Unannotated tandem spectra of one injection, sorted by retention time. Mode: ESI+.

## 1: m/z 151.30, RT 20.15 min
72.937 / 100, 57.934 / 48, 102.928 / 24, 62.990 / 22, 59.929 / 21, 55.934 / 20, 87.905 / 17, 135.028 / 16, 74.934 / 13, 130.951 / 12, 116.909 / 12, 61.010 / 10, 84.043 / 9, 71.928 / 9, 108.030 / 8, 56.049 / 8, 61.926 / 8, 117.914 / 8, 120.923 / 8, 119.917 / 8, 123.910 / 7, 135.946 / 7, 62.017 / 7, 78.013 / 7, 118.909 / 7, 132.941 / 7, 84.959 / 7, 139.939 / 6

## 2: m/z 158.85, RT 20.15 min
79.021 / 100, 63.997 / 58, 119.916 / 16, 61.010 / 14, 57.934 / 9, 56.964 / 7, 62.018 / 6, 120.922 / 6, 58.065 / 5, 100.075 / 5, 135.945 / 4, 81.016 / 4, 62.990 / 4, 56.049 / 3, 59.930 / 3, 80.024 / 3, 146.938 / 2, 65.991 / 2, 70.063 / 2, 78.013 / 2, 122.917 / 1, 148.957 / 1, 121.912 / 1, 55.956 / 1, 137.939 / 1, 118.944 / 1

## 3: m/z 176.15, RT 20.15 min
101.002 / 100, 134.953 / 31, 79.019 / 17, 57.934 / 9, 102.927 / 8, 56.942 / 8, 58.988 / 8, 72.936 / 8, 101.919 / 7, 101.999 / 7, 70.065 / 7, 55.933 / 6, 119.915 / 6, 121.914 / 5, 120.922 / 5, 118.920 / 5, 100.915 / 5, 135.948 / 4, 132.938 / 4, 101.949 / 3, 133.946 / 3, 102.999 / 3, 61.012 / 3, 122.915 / 3, 63.996 / 3, 157.884 / 3, 59.928 / 3, 117.020 / 2

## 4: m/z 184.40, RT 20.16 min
174.004 / 100, 130.951 / 23, 119.000 / 19, 79.020 / 15, 175.006 / 14, 108.028 / 12, 102.968 / 12, 100.990 / 9, 84.959 / 8, 181.951 / 8, 103.940 / 7, 100.074 / 6, 179.000 / 6, 56.050 / 5, 176.000 / 5, 70.065 / 5, 102.914 / 3, 91.051 / 3, 101.996 / 3, 63.997 / 3, 61.010 / 3, 144.966 / 3, 145.975 / 3, 104.947 / 2, 131.950 / 2, 117.019 / 2, 135.945 / 2, 102.997 / 2

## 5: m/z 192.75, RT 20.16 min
100.075 / 100, 114.090 / 31, 70.065 / 22, 189.983 / 19, 152.035 / 12, 56.049 / 11, 176.003 / 9, 174.004 / 9, 119.917 / 8, 175.006 / 8, 108.010 / 7, 79.020 / 6, 86.059 / 6, 87.066 / 5, 118.922 / 5, 84.080 / 4, 57.057 / 4, 56.964 / 4, 101.078 / 3, 72.935 / 3, 100.912 / 3, 146.938 / 3, 72.080 / 3, 71.072 / 3, 134.024 / 2, 61.009 / 2, 130.952 / 2, 120.927 / 2

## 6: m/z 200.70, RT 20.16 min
184.110 / 100, 197.064 / 97, 198.058 / 85, 100.075 / 74, 135.946 / 50, 101.077 / 47, 120.921 / 43, 185.114 / 41, 57.934 / 35, 70.065 / 26, 119.916 / 26, 163.953 / 21, 79.021 / 19, 114.091 / 17, 137.942 / 16, 115.091 / 15, 121.911 / 13, 59.929 / 13, 56.049 / 13, 71.068 / 11, 122.917 / 11, 72.935 / 10, 195.997 / 9, 157.085 / 8, 100.989 / 8, 57.053 / 8, 105.901 / 8, 61.009 / 7

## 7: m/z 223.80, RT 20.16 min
103.005 / 100, 146.994 / 55, 142.989 / 49, 196.060 / 25, 127.966 / 23, 100.076 / 17, 105.003 / 15, 79.020 / 13, 174.003 / 12, 104.005 / 11, 148.991 / 10, 147.994 / 9, 62.018 / 9, 61.009 / 8, 126.958 / 7, 218.030 / 7, 87.980 / 7, 220.035 / 7, 130.959 / 6, 100.989 / 5, 174.951 / 5, 205.953 / 5, 128.944 / 5, 220.997 / 5, 219.031 / 4, 205.974 / 4, 70.063 / 4, 132.943 / 4

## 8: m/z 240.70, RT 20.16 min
163.984 / 100, 148.961 / 78, 218.031 / 50, 196.061 / 37, 165.982 / 19, 164.986 / 16, 150.957 / 16, 85.972 / 13, 149.961 / 12, 174.004 / 10, 168.914 / 6, 100.074 / 5, 84.959 / 4, 159.989 / 3, 219.031 / 3, 130.956 / 2, 102.968 / 2, 162.971 / 2, 152.035 / 2, 220.029 / 2, 133.986 / 2, 114.090 / 2, 153.892 / 2, 188.021 / 2, 166.919 / 2, 152.894 / 1, 79.020 / 1, 87.969 / 1

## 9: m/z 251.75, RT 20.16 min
196.062 / 100, 218.031 / 87, 170.914 / 65, 234.007 / 46, 168.916 / 42, 172.911 / 39, 153.891 / 32, 174.004 / 31, 134.940 / 25, 119.916 / 25, 155.890 / 23, 220.029 / 20, 219.031 / 17, 100.074 / 16, 121.911 / 11, 120.924 / 11, 174.908 / 10, 157.887 / 10, 114.090 / 8, 136.935 / 7, 197.063 / 7, 189.981 / 7, 152.035 / 7, 176.003 / 6, 122.917 / 5, 175.006 / 5, 159.990 / 5, 124.999 / 4

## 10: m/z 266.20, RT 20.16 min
196.062 / 100, 101.949 / 41, 251.979 / 29, 133.947 / 26, 249.977 / 25, 118.923 / 24, 179.961 / 23, 134.939 / 20, 100.075 / 16, 117.021 / 14, 136.950 / 13, 180.981 / 12, 79.020 / 12, 253.974 / 11, 195.945 / 11, 196.974 / 11, 152.043 / 8, 151.939 / 7, 181.954 / 6, 197.064 / 6, 197.931 / 6, 114.089 / 5, 100.912 / 5, 191.938 / 4, 115.935 / 4, 218.028 / 4, 61.010 / 4, 150.948 / 4

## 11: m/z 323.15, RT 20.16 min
196.061 / 100, 163.984 / 57, 218.030 / 48, 234.007 / 47, 152.942 / 35, 179.962 / 33, 251.980 / 33, 170.915 / 21, 241.997 / 19, 249.977 / 17, 296.044 / 17, 172.911 / 16, 253.976 / 14, 154.939 / 14, 220.027 / 12, 148.960 / 11, 101.950 / 10, 114.090 / 10, 100.075 / 10, 165.982 / 9, 164.985 / 9, 219.031 / 8, 197.064 / 8, 74.929 / 5, 150.954 / 4, 230.955 / 4, 243.993 / 4, 298.042 / 4

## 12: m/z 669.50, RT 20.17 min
196.062 / 100, 413.084 / 53, 234.015 / 45, 429.062 / 29, 218.039 / 26, 391.114 / 14, 414.086 / 13, 415.081 / 12, 447.032 / 12, 608.136 / 12, 624.115 / 10, 445.031 / 9, 296.043 / 7, 197.064 / 7, 449.031 / 6, 251.980 / 6, 255.997 / 5, 451.043 / 5, 236.014 / 5, 271.972 / 4, 198.059 / 4, 430.065 / 4, 402.098 / 4, 609.139 / 4, 431.059 / 4, 610.134 / 3, 249.979 / 3, 235.018 / 3

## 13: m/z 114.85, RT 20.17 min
62.989 / 100, 81.990 / 78, 74.982 / 41, 73.974 / 32, 84.958 / 30, 101.997 / 28, 102.968 / 26, 57.934 / 25, 78.012 / 18, 72.937 / 18, 82.992 / 17, 55.934 / 14, 90.006 / 14, 61.010 / 12, 62.018 / 11, 85.964 / 11, 59.929 / 11, 86.974 / 10, 70.957 / 8, 88.983 / 6, 70.064 / 6, 100.989 / 5, 58.064 / 5, 66.966 / 5, 58.988 / 5, 65.002 / 4, 75.980 / 4, 103.994 / 3

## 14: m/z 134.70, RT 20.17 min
58.988 / 100, 62.990 / 90, 82.991 / 61, 74.979 / 44, 50.972 / 39, 81.989 / 22, 72.937 / 19, 102.968 / 16, 75.980 / 15, 84.959 / 13, 78.012 / 12, 101.996 / 11, 85.961 / 11, 73.974 / 9, 103.993 / 9, 104.964 / 9, 61.010 / 8, 86.956 / 8, 56.965 / 8, 102.997 / 8, 57.934 / 7, 64.985 / 7, 55.934 / 7, 88.971 / 5, 103.970 / 5, 90.004 / 5, 62.018 / 5, 116.906 / 5

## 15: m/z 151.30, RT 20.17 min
72.937 / 100, 57.934 / 43, 59.930 / 22, 102.928 / 22, 55.934 / 20, 62.990 / 18, 87.905 / 17, 135.026 / 16, 61.010 / 13, 74.934 / 13, 130.951 / 12, 71.929 / 10, 61.927 / 10, 132.940 / 9, 120.925 / 8, 84.958 / 8, 117.914 / 8, 122.915 / 7, 56.050 / 7, 116.905 / 7, 118.906 / 7, 119.916 / 7, 103.939 / 7, 84.042 / 6, 62.017 / 6, 108.026 / 6, 135.926 / 5, 137.943 / 5

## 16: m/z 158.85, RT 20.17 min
79.020 / 100, 63.997 / 61, 119.917 / 14, 61.010 / 13, 57.934 / 8, 120.923 / 7, 58.065 / 6, 62.989 / 6, 56.964 / 6, 62.018 / 6, 81.017 / 5, 135.947 / 4, 100.074 / 4, 146.941 / 3, 59.929 / 2, 80.021 / 2, 65.992 / 2, 56.049 / 2, 121.912 / 2, 70.064 / 1, 78.014 / 1, 124.007 / 1, 55.955 / 1, 148.930 / 1, 76.931 / 1, 84.956 / 1, 122.917 / 1, 116.966 / 1

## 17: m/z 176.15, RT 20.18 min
101.002 / 100, 134.954 / 33, 79.020 / 22, 72.936 / 9, 57.935 / 9, 56.942 / 9, 70.064 / 8, 101.921 / 8, 102.000 / 7, 55.933 / 7, 102.929 / 6, 135.947 / 6, 132.938 / 6, 58.987 / 5, 120.924 / 5, 121.910 / 5, 59.930 / 5, 119.915 / 4, 174.003 / 3, 61.009 / 3, 101.948 / 3, 62.988 / 3, 94.897 / 3, 63.996 / 2, 118.922 / 2, 163.951 / 2, 117.022 / 2, 100.926 / 2

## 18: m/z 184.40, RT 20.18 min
174.005 / 100, 130.952 / 24, 175.006 / 15, 119.000 / 14, 79.020 / 14, 108.028 / 14, 102.967 / 13, 84.958 / 10, 181.953 / 9, 103.938 / 8, 100.989 / 7, 56.049 / 6, 70.064 / 5, 179.001 / 5, 176.000 / 4, 100.074 / 4, 144.967 / 4, 102.911 / 4, 63.998 / 3, 91.053 / 3, 102.997 / 3, 61.010 / 3, 104.946 / 2, 159.989 / 2, 145.971 / 2, 101.993 / 2, 135.946 / 2, 62.989 / 2

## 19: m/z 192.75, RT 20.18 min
100.075 / 100, 114.090 / 32, 70.065 / 23, 189.982 / 23, 152.036 / 15, 56.049 / 11, 175.006 / 10, 174.004 / 10, 176.001 / 9, 118.923 / 7, 119.917 / 7, 108.010 / 7, 79.020 / 6, 87.067 / 6, 86.059 / 5, 57.057 / 4, 56.964 / 4, 146.940 / 4, 84.080 / 4, 72.936 / 3, 61.010 / 3, 100.913 / 3, 72.079 / 3, 101.078 / 3, 134.025 / 3, 120.924 / 3, 132.947 / 2, 130.951 / 2

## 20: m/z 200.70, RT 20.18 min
184.110 / 100, 185.116 / 44, 197.064 / 30, 100.075 / 29, 198.058 / 26, 135.946 / 18, 101.078 / 17, 157.088 / 13, 120.923 / 13, 57.934 / 12, 137.942 / 9, 70.064 / 8, 119.916 / 8, 79.020 / 7, 114.089 / 7, 163.950 / 7, 56.049 / 5, 115.093 / 5, 165.948 / 5, 122.918 / 4, 72.936 / 4, 134.918 / 3, 59.929 / 3, 148.929 / 3, 186.119 / 3, 174.002 / 3, 158.091 / 3, 100.988 / 3

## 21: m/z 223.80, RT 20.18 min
103.004 / 100, 146.994 / 59, 142.987 / 40, 196.060 / 24, 127.966 / 19, 105.001 / 18, 100.073 / 11, 128.949 / 11, 79.021 / 11, 148.990 / 10, 87.981 / 9, 104.006 / 9, 130.958 / 8, 100.988 / 8, 174.003 / 7, 147.992 / 7, 62.018 / 7, 61.010 / 7, 205.953 / 6, 134.954 / 6, 218.030 / 6, 221.000 / 5, 126.958 / 5, 114.088 / 4, 191.939 / 4, 219.031 / 4, 220.034 / 4, 150.949 / 4

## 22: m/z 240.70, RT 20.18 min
163.984 / 100, 148.961 / 77, 218.030 / 48, 196.061 / 36, 165.981 / 18, 164.984 / 14, 150.958 / 14, 85.972 / 13, 149.962 / 10, 174.003 / 10, 100.074 / 7, 168.915 / 6, 84.958 / 4, 102.969 / 3, 219.031 / 3, 159.989 / 2, 220.028 / 2, 166.919 / 2, 130.953 / 2, 153.890 / 2, 86.971 / 2, 162.972 / 2, 188.019 / 2, 152.034 / 2, 114.090 / 2, 151.894 / 1, 197.062 / 1, 167.917 / 1

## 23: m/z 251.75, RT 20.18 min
196.062 / 100, 218.030 / 88, 170.914 / 71, 234.007 / 51, 168.914 / 45, 172.911 / 41, 153.891 / 36, 174.005 / 30, 134.941 / 26, 155.890 / 26, 119.916 / 26, 220.029 / 21, 219.032 / 20, 100.075 / 15, 120.923 / 13, 157.887 / 11, 121.911 / 10, 114.091 / 10, 174.908 / 9, 136.933 / 8, 189.981 / 8, 197.065 / 7, 176.002 / 6, 152.034 / 6, 125.000 / 5, 175.003 / 5, 130.952 / 5, 198.057 / 5

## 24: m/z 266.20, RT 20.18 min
196.062 / 100, 101.949 / 39, 251.980 / 31, 133.946 / 31, 179.960 / 27, 249.978 / 24, 118.923 / 24, 134.941 / 20, 100.075 / 18, 195.942 / 14, 196.975 / 14, 117.020 / 13, 180.980 / 13, 79.021 / 11, 253.972 / 11, 152.036 / 9, 136.952 / 9, 197.067 / 7, 61.010 / 7, 136.934 / 7, 151.940 / 6, 191.942 / 6, 181.951 / 6, 100.913 / 6, 114.090 / 5, 145.945 / 4, 150.947 / 4, 218.031 / 4

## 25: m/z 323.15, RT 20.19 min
196.062 / 100, 163.984 / 50, 218.030 / 48, 234.008 / 46, 179.961 / 33, 251.981 / 32, 152.943 / 30, 305.254 / 22, 170.915 / 20, 249.977 / 18, 172.911 / 15, 241.998 / 15, 296.043 / 14, 253.975 / 14, 248.197 / 13, 219.032 / 12, 154.939 / 11, 101.949 / 10, 148.961 / 10, 100.075 / 10, 114.091 / 9, 220.027 / 8, 165.981 / 8, 197.065 / 8, 164.984 / 7, 112.111 / 6, 74.931 / 4, 198.057 / 4

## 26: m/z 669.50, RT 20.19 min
196.062 / 100, 413.084 / 49, 234.015 / 43, 429.062 / 29, 218.039 / 24, 391.114 / 13, 414.085 / 13, 415.081 / 13, 447.031 / 12, 608.137 / 11, 624.115 / 10, 445.032 / 9, 296.043 / 7, 197.064 / 6, 251.980 / 6, 449.028 / 6, 255.997 / 5, 236.013 / 5, 402.097 / 4, 451.043 / 4, 198.058 / 4, 430.065 / 4, 609.139 / 4, 610.134 / 4, 271.971 / 4, 431.059 / 4, 249.978 / 3, 235.018 / 3

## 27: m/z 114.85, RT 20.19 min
62.990 / 100, 81.990 / 84, 74.982 / 48, 73.974 / 37, 102.969 / 30, 84.959 / 27, 57.934 / 26, 101.997 / 26, 82.993 / 22, 72.936 / 21, 55.934 / 15, 62.018 / 15, 85.966 / 14, 78.012 / 13, 90.005 / 12, 61.011 / 12, 59.929 / 10, 86.973 / 9, 70.957 / 8, 100.989 / 7, 66.966 / 6, 71.928 / 4, 58.987 / 4, 75.981 / 4, 70.064 / 4, 58.065 / 4, 88.984 / 4, 65.001 / 3

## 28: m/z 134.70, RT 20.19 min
58.988 / 100, 62.989 / 88, 82.991 / 66, 74.977 / 41, 50.972 / 40, 81.990 / 24, 72.936 / 18, 84.959 / 15, 75.980 / 14, 101.996 / 14, 73.974 / 13, 85.961 / 12, 86.957 / 10, 78.012 / 10, 102.996 / 8, 103.993 / 8, 55.934 / 8, 61.010 / 8, 57.934 / 8, 64.984 / 7, 102.968 / 7, 104.965 / 7, 56.964 / 7, 86.972 / 6, 103.971 / 6, 87.966 / 6, 83.990 / 6, 116.906 / 5

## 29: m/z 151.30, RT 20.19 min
72.937 / 100, 57.934 / 42, 102.928 / 21, 59.930 / 19, 87.905 / 18, 135.027 / 15, 62.989 / 15, 130.951 / 15, 74.936 / 12, 55.933 / 12, 116.907 / 10, 117.915 / 10, 61.010 / 10, 120.924 / 10, 108.028 / 9, 84.042 / 8, 84.960 / 7, 139.938 / 7, 110.033 / 7, 61.926 / 6, 71.928 / 6, 62.018 / 6, 118.910 / 6, 132.941 / 6, 135.924 / 6, 119.915 / 6, 103.939 / 6, 56.048 / 5

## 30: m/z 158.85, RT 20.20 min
79.021 / 100, 63.997 / 58, 61.010 / 18, 119.917 / 16, 57.935 / 6, 120.922 / 6, 58.065 / 6, 62.990 / 6, 62.017 / 5, 56.964 / 5, 135.947 / 4, 100.074 / 4, 81.016 / 3, 59.929 / 3, 80.023 / 3, 56.048 / 2, 65.992 / 2, 146.941 / 2, 122.918 / 2, 137.941 / 2, 121.909 / 1, 78.013 / 1, 76.931 / 1, 70.064 / 1

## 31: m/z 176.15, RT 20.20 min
101.002 / 100, 134.953 / 36, 79.020 / 26, 72.936 / 12, 57.935 / 12, 56.941 / 12, 101.921 / 11, 102.928 / 11, 55.934 / 10, 58.987 / 9, 70.064 / 8, 121.910 / 8, 118.922 / 8, 101.998 / 7, 117.019 / 5, 101.952 / 5, 61.009 / 5, 120.923 / 4, 132.940 / 4, 59.929 / 4, 94.896 / 4, 63.996 / 4, 100.913 / 4, 135.944 / 4, 119.000 / 4, 119.915 / 3, 85.966 / 3, 132.959 / 3

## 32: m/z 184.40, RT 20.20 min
174.006 / 100, 130.951 / 21, 118.999 / 16, 79.020 / 16, 108.027 / 14, 102.969 / 13, 175.006 / 12, 181.952 / 9, 84.959 / 7, 56.049 / 7, 100.989 / 7, 103.939 / 6, 70.064 / 6, 176.000 / 5, 100.074 / 5, 179.001 / 5, 61.011 / 4, 102.913 / 3, 145.972 / 3, 144.964 / 3, 103.001 / 3, 63.997 / 2, 91.051 / 2, 104.948 / 2, 101.993 / 2, 117.020 / 2, 136.074 / 2, 85.962 / 2

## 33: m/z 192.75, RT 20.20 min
100.075 / 100, 114.090 / 27, 70.065 / 22, 189.982 / 19, 152.037 / 13, 56.049 / 10, 176.003 / 9, 174.005 / 8, 108.010 / 7, 175.007 / 7, 118.923 / 7, 119.916 / 6, 79.020 / 6, 87.067 / 6, 86.058 / 5, 101.078 / 4, 57.057 / 4, 72.936 / 4, 61.010 / 4, 84.079 / 4, 100.912 / 3, 146.940 / 3, 134.024 / 3, 56.964 / 3, 72.080 / 3, 132.946 / 2, 120.924 / 2, 71.071 / 2

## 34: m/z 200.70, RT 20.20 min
184.110 / 100, 185.116 / 44, 197.063 / 19, 198.059 / 19, 100.074 / 16, 101.076 / 12, 157.086 / 12, 135.947 / 9, 57.934 / 7, 120.922 / 6, 119.917 / 6, 70.065 / 4, 186.119 / 4, 156.079 / 4, 79.021 / 4, 137.941 / 4, 163.953 / 4, 114.090 / 3, 122.919 / 3, 59.929 / 3, 56.050 / 3, 165.950 / 2, 169.084 / 2, 71.068 / 2, 168.078 / 2, 115.092 / 2, 121.910 / 2, 158.093 / 2

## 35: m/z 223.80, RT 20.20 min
103.005 / 100, 146.994 / 65, 142.989 / 42, 127.965 / 24, 196.061 / 24, 105.003 / 13, 79.019 / 13, 104.006 / 11, 100.074 / 10, 100.988 / 10, 148.990 / 9, 147.993 / 9, 87.982 / 8, 130.959 / 8, 61.010 / 6, 220.030 / 6, 218.033 / 6, 128.943 / 5, 62.018 / 5, 174.003 / 5, 174.952 / 4, 126.959 / 4, 205.979 / 4, 205.950 / 4, 134.954 / 4, 70.063 / 3, 101.994 / 3, 189.985 / 3

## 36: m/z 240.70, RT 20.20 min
163.984 / 100, 148.961 / 77, 218.030 / 45, 196.062 / 38, 165.982 / 19, 164.985 / 15, 150.959 / 15, 85.972 / 12, 149.961 / 11, 174.004 / 10, 168.914 / 5, 100.074 / 5, 84.959 / 4, 167.919 / 2, 130.951 / 2, 102.968 / 2, 153.894 / 2, 152.035 / 2, 159.991 / 2, 219.031 / 2, 162.971 / 2, 166.918 / 2, 114.090 / 2, 220.027 / 1, 133.986 / 1, 152.895 / 1, 197.062 / 1, 86.971 / 1

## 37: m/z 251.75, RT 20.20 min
196.062 / 100, 218.031 / 91, 170.914 / 72, 234.008 / 47, 172.911 / 42, 168.915 / 42, 153.891 / 34, 174.005 / 26, 155.890 / 26, 134.940 / 24, 119.916 / 24, 219.034 / 18, 100.074 / 17, 220.027 / 17, 120.923 / 13, 174.908 / 11, 121.911 / 10, 157.888 / 9, 114.089 / 9, 189.981 / 9, 136.934 / 8, 197.064 / 8, 152.036 / 6, 130.951 / 6, 175.999 / 5, 104.929 / 5, 198.057 / 5, 169.914 / 4

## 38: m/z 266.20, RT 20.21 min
196.062 / 100, 101.949 / 43, 251.981 / 30, 133.947 / 29, 179.960 / 23, 134.939 / 22, 118.924 / 21, 249.978 / 20, 100.074 / 16, 195.944 / 14, 180.981 / 12, 117.020 / 12, 196.975 / 12, 136.935 / 12, 79.020 / 11, 136.953 / 10, 181.953 / 8, 253.976 / 8, 151.940 / 6, 61.010 / 6, 197.064 / 5, 114.090 / 5, 100.914 / 5, 138.948 / 5, 191.941 / 5, 62.017 / 4, 218.029 / 4, 115.935 / 4

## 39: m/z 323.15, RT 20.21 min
196.062 / 100, 305.255 / 80, 163.984 / 55, 218.031 / 52, 234.007 / 47, 248.199 / 43, 251.981 / 38, 152.943 / 35, 179.960 / 32, 249.980 / 20, 112.111 / 19, 170.915 / 17, 241.998 / 16, 296.044 / 16, 306.258 / 16, 172.912 / 14, 154.939 / 13, 253.975 / 12, 148.961 / 12, 165.982 / 11, 100.075 / 11, 101.948 / 11, 220.028 / 10, 219.031 / 10, 114.091 / 9, 197.064 / 8, 84.080 / 8, 164.984 / 8

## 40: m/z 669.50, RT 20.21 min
196.062 / 100, 413.085 / 50, 234.016 / 40, 429.063 / 27, 218.039 / 24, 391.115 / 13, 414.086 / 12, 447.031 / 11, 415.082 / 11, 608.138 / 10, 624.116 / 10, 445.033 / 8, 296.043 / 6, 197.065 / 6, 322.281 / 6, 251.980 / 5, 449.032 / 5, 255.998 / 4, 430.064 / 4, 271.972 / 4, 402.098 / 4, 236.013 / 4, 451.044 / 4, 198.059 / 4, 609.141 / 4, 249.979 / 3, 610.132 / 3, 431.061 / 3

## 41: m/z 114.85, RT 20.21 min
62.990 / 100, 81.990 / 87, 74.981 / 45, 73.974 / 36, 84.959 / 29, 57.934 / 28, 102.969 / 24, 101.997 / 23, 82.991 / 21, 72.936 / 21, 55.934 / 14, 90.005 / 13, 78.013 / 12, 61.010 / 12, 62.018 / 12, 85.965 / 11, 59.930 / 11, 66.967 / 9, 86.974 / 8, 70.957 / 8, 58.988 / 8, 58.065 / 6, 88.984 / 5, 100.989 / 5, 75.981 / 4, 70.066 / 4, 71.929 / 4, 50.972 / 4

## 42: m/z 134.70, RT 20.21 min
58.988 / 100, 62.989 / 90, 82.992 / 56, 74.978 / 42, 50.972 / 40, 81.990 / 28, 72.936 / 16, 84.958 / 14, 75.979 / 12, 85.961 / 12, 101.995 / 11, 73.974 / 11, 78.012 / 10, 57.934 / 9, 102.969 / 9, 104.965 / 8, 55.934 / 7, 61.010 / 7, 102.998 / 7, 103.994 / 6, 86.956 / 6, 62.017 / 6, 64.986 / 6, 103.969 / 6, 56.963 / 5, 116.906 / 5, 90.005 / 5, 86.974 / 4

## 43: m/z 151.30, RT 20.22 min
72.936 / 100, 57.934 / 47, 59.930 / 25, 87.905 / 21, 102.929 / 21, 55.934 / 20, 62.989 / 18, 130.949 / 15, 135.028 / 13, 74.935 / 13, 61.927 / 10, 103.939 / 10, 120.924 / 9, 71.928 / 9, 61.010 / 9, 84.957 / 9, 116.904 / 9, 102.967 / 8, 56.048 / 8, 132.942 / 8, 137.939 / 8, 135.945 / 8, 135.926 / 8, 122.917 / 8, 139.938 / 7, 117.916 / 7, 118.905 / 7, 78.012 / 7

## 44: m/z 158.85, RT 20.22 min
79.021 / 100, 63.998 / 52, 61.010 / 13, 119.916 / 12, 57.934 / 7, 62.989 / 7, 58.065 / 7, 120.924 / 7, 56.964 / 5, 62.018 / 5, 135.946 / 4, 100.075 / 4, 81.015 / 4, 56.049 / 3, 59.930 / 3, 121.911 / 2, 78.013 / 2, 80.022 / 2, 146.938 / 2, 76.931 / 2, 65.991 / 1, 70.065 / 1, 137.943 / 1

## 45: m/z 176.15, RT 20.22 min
101.001 / 100, 134.954 / 36, 79.021 / 18, 72.936 / 11, 57.934 / 10, 55.933 / 9, 58.987 / 8, 56.942 / 8, 101.920 / 8, 102.928 / 8, 132.939 / 7, 121.910 / 7, 101.997 / 6, 70.065 / 6, 119.915 / 6, 135.946 / 4, 61.011 / 4, 100.912 / 4, 118.921 / 4, 174.003 / 4, 101.950 / 4, 94.898 / 4, 120.921 / 3, 102.996 / 3, 97.993 / 3, 117.019 / 3, 59.928 / 3, 119.930 / 3

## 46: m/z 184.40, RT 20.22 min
174.005 / 100, 130.952 / 24, 119.000 / 18, 79.020 / 17, 175.006 / 17, 102.968 / 15, 108.027 / 13, 181.954 / 10, 103.939 / 8, 100.074 / 7, 84.958 / 6, 100.989 / 6, 56.049 / 6, 179.004 / 6, 176.001 / 5, 70.064 / 5, 145.975 / 4, 91.053 / 4, 57.934 / 4, 144.964 / 4, 102.912 / 3, 101.994 / 3, 61.010 / 3, 131.949 / 3, 104.943 / 3, 63.997 / 2, 102.999 / 2, 159.986 / 2

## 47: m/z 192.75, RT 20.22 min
100.075 / 100, 114.090 / 28, 70.064 / 21, 189.982 / 20, 152.035 / 13, 56.049 / 12, 176.001 / 9, 175.005 / 9, 174.005 / 7, 108.010 / 7, 119.917 / 7, 118.923 / 6, 87.067 / 5, 79.020 / 5, 86.059 / 4, 57.057 / 4, 100.913 / 4, 84.080 / 3, 72.937 / 3, 101.077 / 3, 61.010 / 3, 146.940 / 3, 72.080 / 3, 134.023 / 2, 132.946 / 2, 56.964 / 2, 88.075 / 2, 120.925 / 2

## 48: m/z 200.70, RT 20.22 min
184.110 / 100, 185.117 / 45, 197.062 / 16, 198.056 / 14, 157.086 / 13, 100.075 / 11, 135.946 / 9, 101.078 / 7, 57.934 / 6, 120.923 / 5, 119.915 / 5, 115.091 / 4, 137.943 / 3, 186.118 / 3, 70.064 / 3, 79.020 / 3, 134.914 / 3, 168.079 / 3, 163.951 / 3, 114.089 / 2, 169.083 / 2, 122.918 / 2, 72.937 / 2, 71.067 / 2, 156.078 / 2, 56.049 / 2, 121.909 / 2, 158.094 / 2

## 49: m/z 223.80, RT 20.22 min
103.005 / 100, 146.994 / 60, 142.989 / 41, 196.062 / 29, 127.967 / 24, 105.002 / 13, 104.005 / 12, 79.019 / 12, 147.992 / 9, 100.074 / 9, 148.992 / 8, 130.959 / 8, 128.946 / 7, 62.018 / 7, 87.982 / 7, 100.990 / 7, 218.029 / 6, 205.954 / 6, 174.002 / 6, 134.953 / 6, 61.010 / 6, 114.089 / 4, 220.038 / 4, 174.947 / 4, 126.957 / 4, 176.005 / 3, 221.005 / 3, 191.939 / 3

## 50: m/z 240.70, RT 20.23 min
163.984 / 100, 148.961 / 77, 218.031 / 45, 196.061 / 39, 165.982 / 20, 164.985 / 17, 150.958 / 15, 85.971 / 12, 174.004 / 11, 149.960 / 8, 100.075 / 6, 168.914 / 4, 84.958 / 4, 219.033 / 3, 130.954 / 2, 102.968 / 2, 167.920 / 2, 153.890 / 2, 159.988 / 2, 188.018 / 2, 162.968 / 2, 152.034 / 2, 114.089 / 1, 174.950 / 1, 166.918 / 1, 220.026 / 1, 197.066 / 1, 158.960 / 1

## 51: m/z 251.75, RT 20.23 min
196.061 / 100, 218.030 / 81, 170.914 / 70, 234.007 / 52, 168.915 / 50, 172.911 / 40, 153.891 / 33, 134.943 / 27, 174.004 / 27, 155.890 / 26, 119.916 / 25, 220.028 / 20, 100.074 / 17, 219.031 / 17, 120.924 / 12, 121.911 / 10, 157.888 / 10, 174.906 / 9, 114.090 / 8, 136.933 / 8, 197.065 / 7, 189.981 / 6, 176.001 / 6, 152.036 / 6, 122.918 / 5, 175.007 / 5, 130.950 / 5, 124.999 / 5

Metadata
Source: Brachypodium distachyon
Mass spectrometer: TripleTOF 6600
Preparation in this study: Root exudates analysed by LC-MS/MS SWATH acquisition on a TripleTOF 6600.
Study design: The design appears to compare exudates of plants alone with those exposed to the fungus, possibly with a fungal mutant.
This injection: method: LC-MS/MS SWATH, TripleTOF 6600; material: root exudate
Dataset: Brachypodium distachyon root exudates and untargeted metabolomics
